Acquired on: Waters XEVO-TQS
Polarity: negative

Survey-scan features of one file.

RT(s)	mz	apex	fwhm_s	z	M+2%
21	157.103	2.4e6	61	-	-
24	267.218	1.6e6	18	-	-
26	171.636	7.1e6	58	-	-
29	171.956	8.1e6	53	-	-
29	171.764	8.1e6	55	-	-
29	172.084	7.0e6	55	-	-
29	171.572	6.2e6	61	-	-
29	478.915	2.1e6	40	-	-
29	89.238	1.8e6	40	-	-
32	171.828	8.1e6	40	-	-
32	172.020	7.7e6	53	-	-
32	172.212	4.7e6	50	-	-
32	478.851	2.1e6	37	-	-
34	179.511	9.7e6	21	-	-
34	180.215	9.2e6	32	-	-
34	172.148	7.3e6	47	-	-
34	450.814	6.3e6	11	-	-
34	171.444	4.7e6	32	-	-
34	158.896	3.2e6	29	-	-
34	158.960	3.0e6	45	-	-
34	180.471	2.6e6	34	-	-
34	159.152	2.3e6	32	-	-
34	227.142	2.1e6	26	-	-
34	151.597	1.8e6	105	-	-
34	269.010	1.7e6	18	-	-
37	256.206	5.9e6	21	-	-
37	172.276	5.2e6	32	-	-
37	172.852	3.9e6	47	-	-
37	158.768	3.3e6	32	-	-
37	171.380	3.0e6	53	-	-
37	158.703	2.9e6	37	-	-
37	172.340	2.5e6	34	-	-
37	478.979	2.3e6	47	-	-
37	159.216	1.6e6	61	-	-
40	165.810	1.3e8	8	-	-
40	282.966	2.6e7	13	-	-
40	283.158	2.5e7	13	-	-
40	283.094	2.4e7	13	-	-
40	283.030	2.4e7	13	-	-
40	282.902	2.3e7	13	-	-
40	282.838	2.3e7	13	-	-
40	283.286	2.2e7	16	-	-
40	283.222	2.2e7	16	-	-
40	283.350	2.2e7	13	-	-
40	283.478	1.9e7	13	-	-
40	283.414	1.7e7	16	-	-
40	282.710	1.6e7	16	-	-
40	282.774	1.5e7	18	-	-
40	283.542	1.4e7	13	-	-
40	282.646	8.0e6	16	-	-
40	283.606	7.3e6	13	-	-
40	284.246	7.0e6	11	-	-
40	284.054	6.5e6	13	-	-
40	283.670	6.0e6	18	-	-
40	283.990	5.2e6	21	-	-
40	284.182	5.1e6	21	-	-
40	283.926	4.9e6	18	-	-
40	282.582	4.7e6	18	-	-
40	284.118	4.2e6	26	-	-
40	284.374	3.2e6	24	-	-
40	256.526	3.0e6	24	-	-
40	284.566	2.8e6	18	-	-
40	256.590	2.8e6	13	-	-
40	159.088	2.6e6	21	-	-
40	134.631	2.3e6	21	-	-
40	134.887	2.3e6	50	-	-
40	135.015	2.2e6	13	-	-
40	134.823	2.2e6	18	-	-
40	117.153	2.1e6	40	-	-
40	479.171	1.6e6	24	-	-
42	255.182	3.5e7	11	-	-
42	255.246	3.3e7	11	-	-
42	255.118	3.1e7	11	-	-
42	255.054	2.9e7	16	-	-
42	254.990	2.8e7	18	-	-
42	255.310	2.6e7	16	-	-
42	254.798	2.4e7	18	-	-
42	255.438	2.1e7	24	-	-
42	255.502	2.0e7	11	-	-
42	254.734	2.0e7	16	-	-
42	255.566	1.3e7	11	-	-
42	278.677	9.3e6	16	-	-
42	254.606	7.8e6	16	-	-
42	255.630	7.1e6	18	-	-
42	255.694	5.8e6	16	-	-
42	255.822	5.3e6	32	-	-
42	255.886	4.9e6	11	-	-
42	256.270	4.2e6	26	-	-
42	256.462	4.0e6	32	-	-
42	283.734	3.9e6	24	-	-
42	158.639	2.8e6	32	-	-
42	152.109	2.2e6	37	-	-
42	136.552	2.0e6	42	-	-
45	171.700	8.2e6	42	-	-
45	171.892	7.0e6	58	-	-
45	171.508	5.7e6	53	-	-
45	117.089	3.5e6	34	-	-
45	158.575	2.2e6	61	-	-
45	227.014	1.8e6	32	-	-
45	121.058	1.6e6	55	-	-
47	135.783	2.5e6	18	-	-
47	147.179	1.8e6	69	-	-
50	135.079	2.6e6	32	-	-
50	134.759	1.9e6	45	-	-
53	146.731	2.6e6	21	-	-
53	136.168	2.3e6	24	-	-
55	135.911	2.4e6	37	-	-
55	151.533	1.6e6	47	-	-
58	61.963	6.6e6	211	-	-
58	479.235	2.7e6	58	-	-
58	92.567	2.7e6	76	-	-
58	123.747	2.3e6	32	-	-
61	136.680	1.8e6	45	-	-
61	479.427	1.8e6	29	-	-
61	479.363	1.7e6	82	-	-
63	170.868	2.8e6	21	-	-
63	269.266	1.9e6	37	-	-
66	61.835	6.3e6	74	-	-
66	147.115	2.4e6	55	-	-
66	137.000	1.8e6	61	-	-
66	128.165	1.7e6	32	-	-
66	93.336	1.6e6	40	-	-
69	114.848	2.9e6	47	-	-
69	478.787	2.1e6	76	-	-
69	266.577	2.1e6	74	-	-
69	172.404	1.9e6	53	-	-
69	156.655	1.7e6	61	-	-
71	234.952	1.9e6	24	-	-
71	164.529	1.8e6	32	-	-
71	135.719	1.8e6	16	-	-
71	170.676	1.7e6	34	-	-
74	217.219	5.0e6	32	-	-
74	269.010	2.4e6	58	-	-
74	232.519	2.2e6	21	-	-
76	146.923	3.1e6	55	-	-
76	284.054	2.0e6	76	-	-
76	499.015	2.0e6	61	-	-
79	479.171	2.3e6	16	-	-
79	477.699	2.1e6	13	-	-
79	157.167	2.0e6	42	-	-
79	136.104	1.7e6	79	-	-
82	158.703	1.9e6	32	-	-
82	451.838	1.8e6	29	-	-
82	264.721	1.8e6	63	-	-
82	120.930	1.7e6	63	-	-
82	254.542	1.6e6	26	-	-
87	123.939	2.5e6	32	-	-
87	152.237	2.1e6	71	-	-
90	123.875	2.0e6	55	-	-
90	125.924	1.6e6	40	-	-
95	171.060	2.4e6	50	-	-
95	135.719	2.0e6	21	-	-
95	135.783	1.8e6	69	-	-
98	170.676	2.3e6	47	-	-
98	146.539	2.2e6	55	-	-
98	136.616	1.7e6	74	-	-
98	137.192	1.6e6	45	-	-
100	266.833	1.9e6	76	-	-
100	152.301	1.9e6	37	-	-
100	479.299	1.7e6	55	-	-
100	123.683	1.6e6	42	-	-
103	283.862	2.4e6	29	-	-
103	156.975	1.9e6	84	-	-
103	136.744	1.6e6	26	-	-
105	147.051	2.4e6	82	-	-
105	151.853	2.2e6	90	-	-
105	498.439	2.2e6	53	-	-
105	267.154	2.2e6	32	-	-
105	217.411	2.1e6	63	-	-
105	227.078	2.1e6	24	-	-
105	89.238	1.9e6	66	-	-
108	451.582	2.1e6	47	-	-
108	367.083	2.1e6	18	-	-
108	283.990	2.1e6	137	-	-
108	156.911	2.0e6	53	-	-
108	180.471	1.8e6	26	-	-
108	168.499	1.7e6	47	-	-
111	165.298	1.8e6	29	-	-
113	170.932	2.2e6	32	-	-
113	479.107	1.8e6	40	-	-
113	256.142	1.8e6	71	-	-
116	114.528	2.1e6	40	-	-
116	256.334	2.1e6	82	-	-
119	165.234	3.5e6	26	-	-
119	170.548	1.7e6	40	-	-
119	156.655	1.6e6	58	-	-
121	477.635	2.0e6	76	-	-
121	115.232	1.7e6	34	-	-
124	170.612	1.8e6	74	-	-
124	282.582	1.6e6	58	-	-
127	61.451	2.1e6	34	-	-
127	170.740	1.8e6	50	-	-
127	172.404	1.6e6	16	-	-
129	147.115	2.5e6	16	-	-
129	157.103	2.1e6	47	-	-
129	88.598	2.1e6	16	-	-
129	241.098	2.0e6	29	-	-
129	135.719	1.9e6	32	-	-
129	264.849	1.8e6	74	-	-
129	92.759	1.6e6	116	-	-
132	256.398	2.1e6	55	-	-
132	60.171	1.8e6	26	-	-
134	151.917	2.3e6	40	-	-
134	168.947	2.3e6	63	-	-
134	115.168	1.9e6	66	-	-
134	137.128	1.7e6	42	-	-
137	137.064	1.7e6	32	-	-
137	156.719	1.6e6	74	-	-
137	283.926	1.6e6	32	-	-
140	137.192	1.9e6	97	-	-
140	170.804	1.8e6	63	-	-
140	146.539	1.8e6	40	-	-
140	121.250	1.6e6	21	-	-
142	89.302	2.5e6	34	-	-
142	141.353	2.4e6	79	-	-
142	125.796	1.7e6	18	-	-
145	449.661	3.5e6	34	-	-
148	451.582	2.4e6	40	-	-
150	173.172	2.7e6	24	-	-
150	147.115	2.5e6	11	-	-
150	498.503	2.0e6	66	-	-
153	88.790	2.6e6	121	-	-
153	298.714	1.8e6	18	-	-
153	232.903	1.7e6	18	-	-
155	62.155	5.7e6	232	-	-
155	478.659	2.8e6	32	-	-
155	146.667	2.2e6	111	-	-
155	172.596	2.1e6	26	-	-
155	498.311	1.7e6	100	-	-
158	146.795	2.8e6	24	-	-
158	256.590	1.7e6	16	-	-
161	88.598	2.1e6	45	-	-
163	137.128	2.1e6	24	-	-
166	146.859	2.9e6	32	-	-
166	89.110	2.6e6	47	-	-
166	146.987	2.4e6	61	-	-
166	88.918	2.1e6	50	-	-
166	147.179	2.1e6	32	-	-
166	187.065	1.8e6	18	-	-
166	340.901	1.7e6	13	-	-
169	135.719	1.6e6	18	-	-
171	282.710	4.8e6	13	-	-
171	116.833	2.2e6	71	-	-
174	264.977	2.0e6	34	-	-
174	165.362	1.7e6	37	-	-
174	136.680	1.7e6	16	-	-
174	451.646	1.6e6	34	-	-
177	151.789	1.9e6	37	-	-
177	88.726	1.8e6	97	-	-
179	150.445	3.8e6	18	-	-
179	89.238	2.1e6	69	-	-
182	61.643	5.6e6	206	-	-
182	240.842	1.8e6	71	-	-
182	200.958	1.6e6	32	-	-
184	268.818	1.9e6	24	-	-
187	62.219	5.1e6	55	-	-
187	170.868	2.0e6	18	-	-
187	124.067	2.0e6	16	-	-
190	146.603	2.1e6	55	-	-
190	499.015	1.9e6	113	-	-
190	88.662	1.8e6	71	-	-
190	256.142	1.8e6	53	-	-
192	478.467	2.8e6	13	-	-
192	89.046	2.0e6	84	-	-
195	137.064	2.5e6	11	-	-
195	170.932	2.2e6	40	-	-
195	115.232	2.0e6	47	-	-
195	232.775	1.9e6	47	-	-
195	451.070	1.7e6	74	-	-
198	200.701	1.8e6	40	-	-
198	146.475	1.7e6	29	-	-
200	156.911	1.7e6	50	-	-
200	136.040	1.6e6	18	-	-
203	89.174	2.3e6	21	-	-
203	283.606	1.8e6	45	-	-
203	168.691	1.6e6	34	-	-
206	123.875	1.8e6	32	-	-
208	217.283	5.1e6	45	-	-
208	128.165	1.7e6	69	-	-
211	62.091	5.8e6	253	-	-
211	216.578	5.7e6	42	-	-
211	61.771	5.6e6	82	-	-
211	61.515	3.6e6	69	-	-
211	114.656	2.3e6	29	-	-
211	451.518	1.8e6	11	-	-
211	266.961	1.6e6	55	-	-
213	88.854	2.6e6	13	-	-
213	233.031	1.7e6	40	-	-
213	156.847	1.6e6	32	-	-
216	61.899	6.3e6	90	-	-
216	264.913	2.0e6	18	-	-
216	173.108	1.8e6	71	-	-
216	124.067	1.7e6	18	-	-
216	187.129	1.6e6	47	-	-
219	256.014	2.1e6	50	-	-
219	171.060	1.7e6	24	-	-
221	201.086	1.8e6	29	-	-
221	498.439	1.8e6	40	-	-
227	136.872	2.3e6	18	-	-
227	136.808	2.1e6	61	-	-
227	284.438	1.9e6	16	-	-
227	171.892	1.8e6	18	-	-
229	267.089	2.2e6	40	-	-
229	119.073	2.2e6	37	-	-
229	172.148	1.6e6	47	-	-
235	140.585	4.9e6	84	-	-
235	146.795	2.7e6	34	-	-
235	152.045	1.8e6	21	-	-
235	135.783	1.8e6	11	-	-
235	498.375	1.6e6	90	-	-
237	140.457	4.4e6	11	-	-
237	173.172	2.4e6	11	-	-
237	135.975	1.6e6	45	-	-
237	136.680	1.6e6	40	-	-
242	151.789	1.7e6	42	-	-
245	146.539	1.9e6	26	-	-
245	169.011	1.7e6	55	-	-
248	140.521	4.8e6	32	-	-
248	164.593	3.8e6	100	-	-
248	478.531	2.9e6	16	-	-
248	137.000	2.4e6	13	-	-
248	283.670	1.8e6	24	-	-
248	478.723	1.8e6	42	-	-
250	121.314	1.7e6	63	-	-
253	283.542	2.9e6	29	-	-
253	168.947	1.9e6	21	-	-
258	164.722	5.2e6	90	-	-
258	152.109	1.9e6	32	-	-
261	121.058	2.6e6	47	-	-
261	186.937	2.6e6	16	-	-
261	255.630	2.1e6	16	-	-
261	120.610	1.9e6	26	-	-
261	451.262	1.9e6	42	-	-
264	165.298	3.6e6	29	-	-
264	120.866	2.3e6	58	-	-
266	121.250	2.6e6	47	-	-
269	165.234	4.1e6	100	-	-
271	61.579	5.2e6	16	-	-
271	164.465	2.3e6	71	-	-
271	341.157	1.7e6	103	-	-
274	165.106	5.0e6	71	-	-
274	165.170	4.2e6	100	-	-
274	120.930	2.9e6	45	-	-
274	120.994	2.4e6	58	-	-
277	121.122	3.0e6	74	-	-
277	147.115	3.0e6	18	-	-
277	165.362	2.2e6	42	-	-
277	146.603	2.0e6	42	-	-
277	146.859	2.0e6	16	-	-
279	146.667	2.0e6	32	-	-
279	341.029	1.8e6	32	-	-
282	114.784	2.7e6	82	-	-
282	120.738	2.4e6	66	-	-
282	173.236	2.2e6	63	-	-
285	164.914	6.5e6	79	-	-
285	187.385	2.1e6	18	-	-
285	187.065	1.7e6	47	-	-
287	164.978	4.5e6	108	-	-
287	121.186	3.2e6	58	-	-
290	147.179	2.1e6	21	-	-
290	255.694	1.9e6	21	-	-
293	116.833	2.3e6	18	-	-
293	264.849	2.1e6	32	-	-
293	341.093	1.8e6	37	-	-
293	116.640	1.7e6	24	-	-
293	340.837	1.7e6	21	-	-
293	88.854	1.6e6	24	-	-
295	115.232	2.1e6	13	-	-
295	498.631	1.6e6	13	-	-
298	164.850	5.3e6	84	-	-
298	164.658	4.1e6	100	-	-
298	164.529	3.2e6	111	-	-
298	120.802	2.6e6	90	-	-
298	477.827	2.1e6	63	-	-
298	186.809	1.8e6	55	-	-
298	265.041	1.6e6	24	-	-
298	128.165	1.6e6	32	-	-
303	116.769	2.4e6	11	-	-
303	449.597	1.8e6	13	-	-
303	451.070	1.6e6	55	-	-
303	201.214	1.6e6	58	-	-
306	114.528	2.1e6	21	-	-
306	256.014	2.0e6	40	-	-
306	340.965	1.7e6	53	-	-
306	187.321	1.6e6	24	-	-
308	123.939	1.7e6	21	-	-
314	172.852	2.9e6	24	-	-
316	187.001	1.6e6	79	-	-
319	255.822	1.9e6	18	-	-
319	267.218	1.8e6	24	-	-
319	94.552	1.6e6	53	-	-
319	116.576	1.6e6	45	-	-
322	450.430	4.1e6	45	-	-
322	115.232	2.3e6	34	-	-
322	451.326	1.7e6	42	-	-
324	201.086	2.2e6	58	-	-
324	88.854	1.6e6	32	-	-
327	61.707	6.5e6	58	-	-
327	478.147	2.8e6	18	-	-
327	208.768	1.8e6	26	-	-
